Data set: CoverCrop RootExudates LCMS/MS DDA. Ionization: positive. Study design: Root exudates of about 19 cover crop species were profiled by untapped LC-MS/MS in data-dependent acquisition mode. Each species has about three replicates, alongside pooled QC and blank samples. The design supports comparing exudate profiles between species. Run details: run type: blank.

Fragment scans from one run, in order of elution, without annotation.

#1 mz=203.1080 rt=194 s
mz,intensity
70.012,49
81.055,79
85.042,31
110.979,44
117.073,28
119.052,24
122.070,100
128.058,24
134.044,22
138.052,26
141.049,30
145.093,31
148.119,26
161.118,53
164.032,24
176.112,30
179.095,43
189.119,23

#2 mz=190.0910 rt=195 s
mz,intensity
94.064,7
105.065,9
106.067,9
116.050,11
120.084,17
130.042,7
132.084,10
140.904,8
146.096,75
147.104,50
148.113,100
149.083,14
149.125,8
162.088,43
162.098,13
171.013,8
172.115,21
173.127,13

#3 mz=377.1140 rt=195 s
mz,intensity
97.080,33
118.063,31
120.080,34
122.067,44
136.081,58
140.073,42
225.174,41
231.081,35
275.113,72
286.190,31
289.080,53
319.145,91
320.139,58
323.199,59
333.116,47
333.129,100
354.022,35
359.212,39

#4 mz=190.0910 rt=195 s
mz,intensity
80.951,7
102.042,7
107.076,9
119.073,9
120.081,27
132.043,17
132.081,9
144.086,12
144.092,15
146.097,19
147.095,17
147.106,45
148.105,30
148.114,100
162.092,59
163.095,11
174.103,9
188.113,22

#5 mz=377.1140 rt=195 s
mz,intensity
70.065,37
84.083,32
99.047,41
120.079,38
125.077,36
127.040,42
167.126,31
188.078,31
197.126,28
228.147,28
245.074,27
275.115,55
289.090,58
319.125,46
319.181,31
323.200,32
333.107,27
333.123,100

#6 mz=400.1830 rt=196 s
mz,intensity
56.052,5
86.098,11
104.107,72
104.114,15
112.051,5
124.998,12
125.070,5
184.073,100
184.084,17
213.165,11
217.145,24
233.040,6
255.116,5
277.836,6
311.088,12
382.199,7
382.214,5
400.189,9

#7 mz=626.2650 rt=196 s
mz,intensity
151.039,7
195.066,100
196.063,7
213.163,4
241.088,4
349.147,4
371.030,4
382.174,4
436.530,6
458.208,4
477.178,4
485.206,3
490.103,8
546.296,3
567.208,30
567.229,10
568.206,12
583.195,4

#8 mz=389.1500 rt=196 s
mz,intensity
132.055,26
134.061,37
139.038,32
152.056,33
152.105,27
153.046,26
159.122,97
181.085,61
186.094,27
210.041,100
229.127,27
241.034,30
247.155,37
261.137,34
271.125,33
282.020,37
313.073,34
376.445,29

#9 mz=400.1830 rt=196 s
mz,intensity
86.097,11
104.107,36
123.007,5
161.054,4
163.013,4
184.072,100
192.093,6
200.097,5
203.101,4
217.146,14
226.116,6
266.989,6
274.050,6
284.189,6
290.934,4
337.096,4
382.204,12
382.219,14

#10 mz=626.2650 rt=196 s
mz,intensity
72.081,4
151.040,7
187.071,4
195.067,100
223.071,3
383.177,3
421.023,5
448.051,3
462.057,12
465.718,6
486.276,5
502.131,3
566.210,4
567.197,6
567.218,10
568.211,7
591.725,12
606.217,3

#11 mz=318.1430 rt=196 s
mz,intensity
82.065,7
85.044,7
87.019,8
87.029,27
88.037,10
91.059,10
105.038,12
106.071,8
115.046,12
142.047,7
149.013,8
149.972,8
152.121,7
175.963,7
183.052,11
193.009,40
196.135,19
236.999,100

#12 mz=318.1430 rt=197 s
mz,intensity
86.020,10
87.023,14
87.031,33
145.964,9
150.129,18
167.129,10
178.125,12
178.133,11
187.072,8
193.002,29
193.014,20
196.125,13
196.137,18
204.147,9
214.994,11
236.998,100
237.011,21
290.131,10

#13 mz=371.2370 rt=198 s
mz,intensity
82.067,7
104.981,5
128.071,5
128.077,5
133.072,7
149.016,5
181.078,7
182.147,5
182.159,12
197.067,4
198.034,4
209.165,22
210.152,100
211.158,5
214.989,6
229.048,5
275.102,4
299.203,5

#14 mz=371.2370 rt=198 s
mz,intensity
100.044,8
121.997,11
128.074,36
140.074,9
151.117,16
162.060,20
162.087,19
181.055,11
182.155,19
210.149,100
211.152,9
227.178,12
228.161,19
240.142,15
275.118,11
324.092,9
328.150,9
354.119,9

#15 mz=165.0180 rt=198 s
mz,intensity
80.052,4
92.050,6
96.003,8
118.052,3
122.006,3
123.014,13
124.020,14
124.027,8
150.025,100
151.022,7
151.033,8

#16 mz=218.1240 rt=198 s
mz,intensity
95.062,6
107.074,9
108.085,8
115.063,7
120.078,22
120.086,39
121.087,100
121.094,48
122.099,12
130.074,9
144.083,11
144.090,8
146.108,8
159.069,8
160.073,6
173.114,11
200.143,18
201.048,8

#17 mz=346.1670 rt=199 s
mz,intensity
72.080,31
86.097,28
111.069,32
127.086,72
128.071,15
137.068,23
137.096,17
149.020,19
149.032,17
149.974,20
156.107,20
169.095,23
178.971,26
187.107,100
193.967,31
201.124,43
289.135,27
312.172,16

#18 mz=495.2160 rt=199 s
mz,intensity
168.075,15
185.011,19
191.034,13
201.123,15
204.156,21
204.163,61
205.172,16
226.064,13
239.069,25
256.008,13
269.110,13
353.173,27
366.178,17
378.173,13
430.955,14
431.173,100
432.082,14
433.196,12

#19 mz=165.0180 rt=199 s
mz,intensity
80.053,7
91.056,2
96.003,5
106.058,2
107.054,2
109.013,5
109.110,3
118.051,4
122.008,3
123.014,16
123.024,5
124.015,2
124.024,13
150.026,100
151.029,6

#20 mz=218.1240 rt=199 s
mz,intensity
91.053,3
103.056,4
115.052,4
120.081,24
121.090,100
122.093,3
132.053,5
140.940,3
153.052,3
158.093,6
174.125,3
184.118,6
198.125,3
200.146,11
201.045,3
201.070,4
201.147,5
202.094,4

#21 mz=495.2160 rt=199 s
mz,intensity
159.103,31
203.157,80
204.164,42
225.096,66
316.174,36
363.139,31
364.143,37
371.011,30
375.182,36
384.063,34
407.176,32
423.254,31
431.131,38
431.165,35
431.187,100
432.175,35
450.251,32
484.767,38

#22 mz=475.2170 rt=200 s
mz,intensity
86.097,36
149.028,11
187.150,10
188.153,9
194.109,15
201.125,38
221.071,7
221.079,11
229.117,20
229.125,18
230.053,8
247.127,10
261.144,8
264.139,15
416.099,47
416.115,100
417.104,14
443.076,7

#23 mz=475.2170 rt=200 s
mz,intensity
89.068,6
148.061,7
187.143,8
194.109,7
201.129,20
221.075,6
221.085,21
229.118,8
247.123,7
366.820,7
405.217,7
415.108,12
416.108,100
417.100,7
417.116,20
434.988,10
435.012,6
475.220,14

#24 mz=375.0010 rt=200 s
mz,intensity
104.048,38
128.072,30
160.075,15
166.030,27
166.039,37
166.982,31
202.092,18
213.045,100
213.059,19
222.150,26
230.993,29
236.062,20
247.034,63
250.139,90
250.895,25
251.144,23
264.134,21
271.145,17

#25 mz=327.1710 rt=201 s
mz,intensity
87.043,12
89.059,91
89.068,23
129.073,11
133.084,13
158.119,10
161.001,11
182.054,44
197.029,12
204.979,100
204.987,40
208.021,12
215.047,11
215.138,16
223.000,25
223.139,16
226.097,12
241.189,11

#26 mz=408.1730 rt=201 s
mz,intensity
84.046,10
95.020,10
120.081,100
175.067,10
181.995,8
221.172,8
229.110,9
233.169,23
246.026,8
246.061,17
247.053,39
248.122,14
261.135,13
264.122,16
353.172,26
356.691,15
360.799,11
390.212,13

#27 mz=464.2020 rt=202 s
mz,intensity
123.050,2
141.074,2
151.038,11
151.045,3
169.091,4
195.065,100
196.070,6
296.962,3
320.184,3
323.000,2
357.051,3
368.204,2
399.023,2
405.163,3

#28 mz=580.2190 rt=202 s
mz,intensity
195.061,7
195.071,4
221.087,5
277.122,3
286.107,3
305.089,5
310.031,2
355.147,4
389.092,3
389.127,8
418.165,3
456.121,4
482.184,2
519.268,4
521.167,100
522.172,25
544.239,3
563.255,4

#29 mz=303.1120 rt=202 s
mz,intensity
101.076,41
135.052,54
149.093,46
149.133,43
159.033,70
163.070,92
178.053,41
182.107,49
195.049,41
203.057,57
211.003,46
211.099,41
216.146,100
217.107,89
221.129,81
230.207,44
243.159,44
285.088,41

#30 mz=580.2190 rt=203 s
mz,intensity
185.103,3
195.066,13
195.077,3
197.131,3
222.079,3
250.158,3
301.105,6
357.127,3
360.112,3
389.128,8
423.125,3
424.147,6
430.204,4
491.253,3
521.166,100
522.171,25
534.285,3
563.188,4

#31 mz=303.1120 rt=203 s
mz,intensity
99.010,32
107.021,54
107.054,41
141.128,32
147.065,48
152.061,41
163.090,29
165.063,27
184.956,29
187.066,55
188.109,43
217.105,100
217.135,33
221.143,32
222.088,33
225.120,51
232.092,29
284.113,39

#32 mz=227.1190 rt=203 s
mz,intensity
93.073,5
97.040,100
97.967,4
98.044,11
98.051,5
105.069,4
107.091,9
111.051,4
111.058,8
145.109,6
145.939,4
167.116,8
167.126,11
167.132,6
181.042,5
181.056,4
181.083,6
181.097,4

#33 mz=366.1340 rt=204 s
mz,intensity
108.086,40
128.108,40
137.036,44
138.031,33
138.058,45
141.970,35
235.139,34
235.153,89
262.065,38
265.083,48
278.152,44
282.139,34
284.167,100
295.168,37
321.206,56
339.199,43
348.166,45
349.148,48

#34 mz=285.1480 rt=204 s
mz,intensity
81.043,21
111.969,16
129.071,13
147.054,12
150.005,10
165.025,16
165.132,17
166.017,9
172.051,19
181.074,26
188.087,9
193.134,100
194.077,13
196.080,23
196.093,10
211.082,9
222.061,12
222.068,12

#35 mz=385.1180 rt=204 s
mz,intensity
86.098,25
113.028,35
137.100,29
139.105,26
144.080,45
150.079,100
196.095,28
203.093,36
227.189,25
241.072,27
241.109,26
265.098,41
271.053,25
283.122,28
297.090,32
303.101,25
303.174,55
367.151,31

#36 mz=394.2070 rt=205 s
mz,intensity
102.056,28
120.078,26
136.076,44
157.049,26
201.121,48
201.128,32
229.156,44
249.121,43
262.229,31
266.183,100
270.087,30
335.122,26
349.126,32
376.181,34
377.176,32
378.180,24
389.177,26
394.206,88

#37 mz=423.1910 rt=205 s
mz,intensity
119.978,49
149.025,88
155.046,42
169.084,43
171.116,43
174.050,46
241.121,45
243.121,42
264.204,49
276.996,55
340.806,42
350.231,61
360.235,100
361.182,45
396.139,70
399.256,42
406.152,87
423.195,61

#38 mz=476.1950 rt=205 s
mz,intensity
174.030,7
189.137,7
213.002,7
221.080,100
222.083,11
222.092,11
251.098,7
267.107,6
324.157,5
331.115,6
332.080,5
361.067,7
369.963,6
389.137,5
393.244,6
402.092,6
448.269,6
458.233,12

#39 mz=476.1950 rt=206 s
mz,intensity
111.055,9
111.064,5
136.072,6
168.081,7
174.129,6
221.079,100
221.092,38
231.068,7
257.184,5
269.080,5
272.036,8
287.117,6
310.977,6
344.682,6
394.159,5
396.168,9
417.158,9
459.319,6

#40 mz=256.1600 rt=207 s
mz,intensity
91.061,6
93.075,22
95.081,40
95.088,100
96.091,9
97.069,5
101.122,15
105.071,6
121.062,8
121.102,8
134.915,6
138.092,8
174.058,19
184.082,11
187.037,7
209.070,10
210.099,15
229.182,9

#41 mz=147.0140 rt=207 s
mz,intensity
65.036,12
65.041,26
91.053,100
91.060,85
92.062,29
113.018,11
119.054,11
129.032,5
129.049,6
130.052,6
130.067,9
131.074,7
132.076,6

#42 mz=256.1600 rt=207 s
mz,intensity
67.055,14
91.055,15
93.071,12
95.087,100
96.087,6
97.051,6
110.100,7
111.082,14
111.092,10
120.087,8
121.064,8
135.077,6
138.088,8
138.097,17
148.118,8
174.054,7
196.076,7
221.164,8

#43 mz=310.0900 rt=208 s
mz,intensity
82.062,12
129.022,11
136.083,11
145.131,9
155.017,17
159.066,9
180.029,8
185.072,35
213.067,100
214.067,17
222.994,14
228.106,8
241.061,14
251.101,9
251.118,16
268.120,9
292.116,8
295.040,23

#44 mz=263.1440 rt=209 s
mz,intensity
95.061,100
95.068,15
96.067,8
105.073,5
107.094,6
109.076,8
114.060,3
146.087,3
150.117,2
163.091,3
171.085,5
174.056,4
175.123,3
177.098,3
180.901,3
218.159,3
219.151,7
245.162,11

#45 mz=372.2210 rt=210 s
mz,intensity
97.081,10
114.092,100
131.115,7
150.042,11
212.089,8
222.074,8
227.170,22
227.179,22
227.189,22
228.177,15
229.170,12
249.009,8
273.088,9
277.121,10
295.095,8
295.110,10
313.132,8
327.190,9

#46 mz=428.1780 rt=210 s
mz,intensity
120.089,16
180.040,8
180.141,10
184.074,100
184.082,22
185.083,10
223.120,11
230.984,9
268.109,10
281.199,9
319.086,8
331.107,12
339.221,9
358.221,9
368.167,8
374.656,13
408.054,10
428.175,16

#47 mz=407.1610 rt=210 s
mz,intensity
115.059,21
178.090,15
206.106,18
215.077,22
215.143,13
223.114,14
226.092,17
277.195,13
295.087,13
305.184,19
319.132,28
334.108,17
337.099,16
347.198,26
349.143,16
363.164,100
364.168,18
389.243,16

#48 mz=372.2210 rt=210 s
mz,intensity
97.067,10
97.074,12
111.037,10
114.090,100
114.098,90
131.119,23
166.096,19
174.068,18
211.098,20
227.176,78
228.125,15
228.151,17
228.165,25
229.104,11
239.120,19
263.119,10
273.088,38
281.159,10

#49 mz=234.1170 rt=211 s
mz,intensity
70.068,4
83.089,5
97.084,3
106.068,8
107.051,21
111.059,2
115.035,3
116.046,8
116.054,11
117.057,4
120.085,6
133.002,3
134.061,100
136.047,2
148.024,2
174.919,3
192.150,4
204.107,3

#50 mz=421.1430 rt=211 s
mz,intensity
110.077,24
142.057,27
157.148,53
199.105,27
231.082,44
271.069,30
275.120,60
285.045,42
296.030,26
363.166,100
363.182,24
375.161,41
375.237,46
377.131,34
377.151,75
386.227,26
393.255,54
394.241,24

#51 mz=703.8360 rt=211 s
mz,intensity
129.101,13
130.962,7
192.090,7
330.098,7
394.035,16
411.056,15
415.185,11
440.083,12
502.242,7
533.947,9
545.655,7
554.212,8
562.143,8
644.351,15
647.814,8
685.758,13
692.269,15
703.840,100

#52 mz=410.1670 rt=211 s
mz,intensity
105.068,36
147.053,57
149.070,58
169.136,100
197.126,58
204.993,57
215.145,45
238.101,69
243.057,42
251.989,46
261.115,39
261.190,45
275.098,39
310.122,46
312.867,93
384.147,37
393.113,37
393.166,52

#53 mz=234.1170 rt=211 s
mz,intensity
106.069,8
107.052,29
108.054,5
116.053,16
117.057,3
134.062,100
135.043,15
135.054,7
145.068,6
146.015,3
146.070,3
148.957,5
152.070,5
159.106,5
160.007,5
161.123,4
173.113,5
190.156,4

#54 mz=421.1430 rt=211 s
mz,intensity
133.067,39
156.086,38
231.089,35
269.945,32
298.188,49
315.186,34
319.140,52
335.098,54
361.095,47
363.167,100
364.161,48
375.228,50
393.256,35
403.157,43
403.187,37
403.244,34
404.183,39
421.143,49

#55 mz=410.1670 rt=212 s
mz,intensity
114.100,61
120.081,39
136.076,49
139.917,38
149.027,64
167.006,48
167.064,43
169.134,100
171.144,43
205.087,39
281.858,39
290.140,54
305.148,48
312.126,49
341.160,52
356.160,39
392.128,48
394.087,38

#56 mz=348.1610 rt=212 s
mz,intensity
98.972,48
144.977,49
173.053,67
186.129,85
189.049,48
192.066,57
203.042,48
203.059,69
203.129,54
220.887,79
221.106,77
230.114,54
249.113,51
259.149,52
266.075,66
277.199,49
289.172,100
332.135,64

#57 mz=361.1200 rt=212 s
mz,intensity
139.080,26
152.041,49
193.140,26
200.000,26
212.098,44
253.106,26
254.998,38
258.064,30
261.128,83
261.145,100
262.138,79
275.029,28
298.163,59
301.768,25
303.148,32
320.027,37
344.160,39
346.202,31

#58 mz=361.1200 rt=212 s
mz,intensity
68.050,17
120.090,30
180.030,17
181.026,22
194.094,16
201.077,17
212.174,19
213.118,25
220.118,18
222.161,23
231.085,35
261.129,100
261.141,68
261.153,33
279.000,17
325.238,18
340.177,25
354.343,21

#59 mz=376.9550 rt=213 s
mz,intensity
99.096,42
110.061,22
123.082,14
148.109,14
149.077,14
161.076,64
166.059,20
170.073,17
171.126,100
173.096,14
175.034,23
193.135,17
226.026,18
233.112,38
245.100,19
289.138,15
295.034,18
360.261,19

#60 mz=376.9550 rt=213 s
mz,intensity
90.058,12
95.029,24
97.068,12
99.094,12
120.080,18
138.060,20
161.074,16
171.125,100
193.094,22
226.028,15
236.183,18
247.131,24
255.183,18
261.129,12
266.032,12
275.134,15
277.041,22
305.176,12
